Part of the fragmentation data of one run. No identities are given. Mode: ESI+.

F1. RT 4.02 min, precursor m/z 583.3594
100.0775:50 102.0953:32 110.1024:37 123.1173:126 124.1169:80 140.1436:27 145.0477:59 159.0661:73 167.1670:34 168.1350:69 176.0926:63 183.1020:28 202.1100:276 216.1232:999 217.1273:131 218.1276:35 228.1358:29 242.1435:96 255.1535:54 284.0552:27 286.1692:49 311.1839:36 337.9234:30 345.0656:41 364.9669:27 367.2497:31 369.2387:669 389.2037:28 395.2018:28 395.2560:40 413.9766:35 427.0930:30 432.9890:32 455.9710:34 558.0184:61 583.3618:210

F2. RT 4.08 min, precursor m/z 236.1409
96.0253:70 109.9352:70 123.1194:71 136.0538:385 137.0545:84 138.0514:223 139.0549:63 142.1234:999 143.1264:74 165.0922:56 177.1257:52 180.0867:51 192.1384:50 228.9551:51

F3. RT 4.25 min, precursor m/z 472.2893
95.0856:36 101.0183:62 102.0931:58 103.1003:21 115.0415:41 121.1055:29 123.1181:138 124.1210:24 145.0508:106 159.0653:171 160.0740:55 162.0758:25 201.1110:160 202.1071:36 203.1101:21 216.1241:999 217.1264:118 218.1421:64 242.1349:34 258.1704:804 259.1738:98 284.1830:83 285.1752:27 338.2355:21 472.2898:50

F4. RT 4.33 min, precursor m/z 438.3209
141.0943:67 149.0683:53 151.0923:52 159.0624:48 183.1282:51 195.1365:55 202.1094:75 203.0537:54 235.0901:59 250.8938:58 281.1670:75 295.0674:49 296.1877:50 296.9308:52 298.2025:468 299.2025:73 314.9908:53 324.2130:67 331.2334:65 332.2129:71 337.1710:66 338.1449:49 338.2324:999 339.2271:219 364.2541:57 393.1909:56 438.3253:340

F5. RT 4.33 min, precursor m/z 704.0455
289.0681:59 320.1801:63 430.9813:70 527.0353:72 602.0154:131 622.0385:131 623.0473:61 644.0131:999 646.0497:52 677.9739:64

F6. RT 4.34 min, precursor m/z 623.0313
289.9440:63 291.9379:40 331.9537:139 333.9496:43 351.9612:82 353.9542:38 393.9694:205 395.9675:45 413.9753:134 415.9721:136 455.9868:190 457.9824:55 475.9927:196 477.9882:385 478.9876:44 540.0051:938 541.0070:117 558.0163:310 623.0319:999

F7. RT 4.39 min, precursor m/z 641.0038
96.9239:54 179.1105:61 203.0630:60 352.8534:54 423.2450:80 445.2933:57 519.0068:50 540.0112:60 542.0015:67 546.2549:62 582.0212:99 583.0306:51 602.0231:999 603.0169:223 622.0258:74 641.0016:173

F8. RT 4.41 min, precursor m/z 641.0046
199.9732:61 262.9511:48 282.1053:40 300.1647:40 312.0181:51 333.2398:56 389.9561:45 488.7652:42 521.9982:51 538.0096:46 540.0073:58 582.0056:75 582.0629:42 601.8257:73 601.9628:91 602.0239:999 603.0208:251 603.0659:49 604.0336:46 635.9809:41 637.9688:43 641.0033:157

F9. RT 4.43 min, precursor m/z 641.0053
173.1335:46 216.1203:71 230.9323:49 253.1063:63 291.0120:46 304.7493:54 344.8084:55 434.9534:49 456.0058:48 460.8439:46 488.9073:53 520.0019:44 538.0439:46 539.9967:140 569.2695:66 600.8928:52 601.9585:105 602.0217:999 603.0130:107 605.0425:47 619.9517:60

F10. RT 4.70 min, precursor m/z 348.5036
147.0518:405 153.0896:510 161.1352:482 184.1683:377 202.1063:999 209.1269:370 212.9143:391 213.1284:475 227.1452:587

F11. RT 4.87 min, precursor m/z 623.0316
125.9930:48 287.9504:39 289.9451:59 291.9387:45 331.9516:108 351.9595:73 353.9564:51 373.9632:55 391.9744:37 393.9704:240 395.9669:43 413.9773:124 415.9703:134 455.9861:177 457.9849:61 475.9927:191 477.9894:393 478.9877:40 540.0057:999 541.0106:122 558.0157:316 623.0320:943

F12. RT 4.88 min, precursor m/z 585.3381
116.9177:61 123.1173:124 125.0953:68 159.0659:182 166.1581:56 171.1235:61 176.0936:135 216.1236:999 217.1303:107 275.0978:56 285.1809:61 298.2000:69 301.1557:59 332.2214:88 334.9781:76 371.2184:58 383.1444:57 413.9696:66 416.1287:53 437.9956:55 456.0014:57 473.1999:55 558.0305:150 585.3333:80

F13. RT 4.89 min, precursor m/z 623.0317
269.9344:43 287.9477:40 289.9442:69 290.9297:43 291.9390:47 331.9541:118 349.9611:38 351.9597:81 352.9455:42 353.9556:46 373.9637:52 393.9714:247 413.9762:148 415.9722:118 455.9871:205 457.9839:57 475.9937:224 477.9886:380 478.9915:45 540.0056:934 541.0078:103 558.0171:316 559.0153:40 623.0316:999

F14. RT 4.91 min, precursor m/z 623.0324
287.9485:36 289.9417:63 291.9392:43 311.9487:40 331.9534:118 351.9576:73 353.9565:54 371.9684:39 393.9697:243 395.9668:42 413.9768:119 415.9733:117 455.9877:173 457.9834:58 475.9945:207 477.9888:363 478.9886:48 540.0067:983 541.0095:115 558.0168:326 623.0321:999

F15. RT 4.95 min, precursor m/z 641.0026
176.0902:76 307.0778:66 473.0031:75 540.0269:129 602.0214:999 603.1203:88 604.0333:104 622.0181:89 623.1478:71 637.9588:70

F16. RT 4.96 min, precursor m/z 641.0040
358.1611:65 421.8329:63 440.0637:83 440.2956:63 529.9599:63 541.0141:66 568.3931:65 582.0121:71 598.9791:67 602.0191:999 604.0173:102 622.0360:118 641.0020:95

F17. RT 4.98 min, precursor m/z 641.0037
133.9753:80 222.8797:74 225.1674:76 308.9356:83 339.1618:71 349.1972:71 365.1698:71 372.9703:72 399.1585:76 413.2441:72 456.9456:87 457.9834:83 540.0123:82 548.3454:71 582.0334:165 602.0207:999 603.0304:121 604.0551:71 637.9814:158 641.0050:100

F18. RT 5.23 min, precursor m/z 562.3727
102.0961:103 108.0949:45 110.0737:40 119.0138:55 123.1197:212 219.1730:360 220.1769:190 221.1737:50 224.9313:46 235.1233:43 242.1467:63 250.1607:57 256.9110:40 266.1708:147 267.1736:60 306.2141:115 327.2043:38 334.0540:42 337.1966:54 339.2040:39 362.2666:999 363.2747:375 364.2860:51 373.1187:39 378.9939:47 388.2542:38 388.2924:99 398.2357:67 423.9173:50 478.9892:38 562.3748:374

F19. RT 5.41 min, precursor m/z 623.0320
245.9346:34 269.9371:42 287.9488:41 289.9426:67 290.9283:37 291.9383:44 311.9468:38 329.9573:44 331.9541:130 351.9588:86 353.9543:52 371.9686:35 373.9652:37 393.9702:260 395.9665:37 413.9759:142 415.9715:137 455.9879:223 457.9833:49 475.9943:226 477.9890:365 540.0060:999 541.0085:127 558.0159:317 559.0199:37 623.0316:950

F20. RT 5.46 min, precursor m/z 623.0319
125.9928:35 269.9376:43 287.9458:49 289.9434:72 290.9279:49 291.9394:40 309.9517:40 329.9594:37 331.9547:127 351.9595:82 352.9468:35 353.9562:46 373.9637:39 393.9703:239 395.9637:42 413.9781:171 415.9737:119 455.9866:218 457.9806:68 475.9938:230 477.9897:422 478.9919:54 540.0063:999 541.0090:133 558.0182:353 559.0222:39 623.0330:994

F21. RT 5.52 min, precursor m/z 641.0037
232.9853:133 313.2750:196 317.9707:165 322.2661:128 443.1143:128 485.2627:128 542.0010:140 582.0337:172 602.0178:999 613.6709:135 617.9664:160 640.9976:174

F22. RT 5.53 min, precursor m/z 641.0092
128.9589:143 216.1246:210 312.9994:147 413.9884:124 437.1793:152 442.9454:147 505.1292:157 510.8023:140 589.0233:154 602.0186:999 602.0754:216 622.0222:134 641.0030:212

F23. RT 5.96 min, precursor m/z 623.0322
269.9357:44 274.9316:37 287.9474:62 289.9417:89 290.9281:36 291.9372:40 292.9246:32 311.9456:33 331.9534:105 333.9509:49 351.9586:80 352.9449:32 353.9521:47 371.9647:33 373.9636:51 391.9759:37 393.9699:220 395.9655:38 413.9756:146 415.9734:153 455.9871:201 457.9804:70 475.9936:218 477.9880:376 478.9855:33 540.0059:999 541.0070:113 558.0172:366 559.0208:39 623.0325:906

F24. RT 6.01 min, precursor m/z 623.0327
269.9370:34 274.9344:41 287.9464:38 289.9443:56 290.9283:58 291.9399:38 311.9471:50 329.9587:34 331.9539:128 349.9636:55 351.9578:96 352.9448:40 353.9534:41 373.9648:35 391.9756:34 393.9694:252 413.9772:146 415.9724:179 416.9616:36 455.9870:222 457.9832:81 475.9945:251 477.9898:369 478.9845:57 540.0061:999 541.0081:106 558.0179:332 559.0184:39 623.0324:917

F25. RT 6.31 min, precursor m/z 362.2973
95.0875:125 102.0910:954 123.1163:397 128.1148:63 140.1422:93 166.0618:51 166.1677:48 185.1708:55 202.1078:283 203.1167:49 263.0839:55 269.2554:51 283.2577:742 284.2683:242 300.2842:75 302.1993:568 303.1976:137 318.1328:55 324.2144:101 325.2038:76 339.1340:53 340.3219:999 341.2424:70 341.3214:170 342.2092:51 342.3400:55 345.2463:49

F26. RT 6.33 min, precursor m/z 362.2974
101.0284:36 102.0940:439 103.0965:52 111.1181:31 123.1160:368 124.1228:144 184.1670:37 202.1076:235 203.1063:40 210.9524:47 216.1210:49 229.1221:38 245.1421:29 246.1284:33 260.1739:29 283.2627:639 284.1823:45 284.2665:98 285.1848:46 285.2719:58 301.2998:33 302.1967:343 303.1990:112 304.1940:39 337.2115:37 340.3180:999 341.2117:34 341.2424:46 341.3227:268 359.2503:37 360.3958:30

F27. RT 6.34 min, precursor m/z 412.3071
101.0214:51 102.0907:151 123.1148:165 139.0628:40 140.1444:88 162.0762:87 175.0084:39 200.1579:35 202.1076:999 203.1067:180 216.1192:42 228.1186:98 238.1696:36 258.1065:38 281.1168:39 283.2611:416 284.2701:94 295.2560:36 312.2519:64 312.7509:97 324.2148:122 325.2171:70 331.2141:75 340.3204:402 341.2448:39 341.3226:136 366.3272:39

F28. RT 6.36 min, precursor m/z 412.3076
102.0943:62 121.0981:34 123.1188:168 140.1067:33 140.1436:36 145.0491:183 149.0739:42 162.0766:54 164.9966:47 171.0167:43 179.1007:42 190.9620:32 202.1077:999 203.0803:42 210.1488:36 219.0880:42 228.1239:61 229.1255:39 243.1666:36 271.1639:43 283.2622:316 284.2596:124 285.1852:34 293.1762:31 300.2970:40 312.2598:42 324.2198:119 340.1048:37 340.3177:342 341.2434:53 341.3011:69 342.3226:82 388.0467:33 412.3130:52

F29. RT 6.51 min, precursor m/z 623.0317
204.9730:35 269.9367:45 287.9500:51 289.9449:76 290.9268:48 291.9370:49 311.9450:34 329.9561:52 331.9536:120 333.9490:47 351.9595:102 352.9437:35 353.9556:48 373.9649:45 391.9742:44 393.9688:210 411.9841:32 413.9764:138 415.9718:113 455.9872:209 457.9810:76 475.9937:251 477.9883:416 478.9895:35 540.0050:941 541.0081:116 558.0146:349 623.0320:999

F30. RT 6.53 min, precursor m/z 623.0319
125.9918:37 204.9729:33 245.9355:34 248.9797:39 269.9352:44 274.9312:38 287.9494:38 289.9440:66 290.9243:49 291.9391:37 309.9527:31 311.9482:40 329.9587:42 331.9527:148 333.9468:53 349.9655:33 351.9592:96 352.9424:33 353.9543:54 371.9677:44 373.9634:47 393.9705:247 395.9632:49 411.9795:36 413.9757:152 415.9723:120 455.9866:227 457.9812:81 475.9926:209 476.9949:34 477.9887:446 478.9883:52 540.0044:999 541.0063:110 558.0143:337 623.0320:840

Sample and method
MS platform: maXis
Study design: Fungus garden of the leafcutter-like ant Trachymyrmex septentrionalis was deconstructed into fungus garden samples, corn flour substrate, ant trash and ants. Extracts were profiled by LC-MS/MS to map the chemistry of each component.
Run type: blank
Method: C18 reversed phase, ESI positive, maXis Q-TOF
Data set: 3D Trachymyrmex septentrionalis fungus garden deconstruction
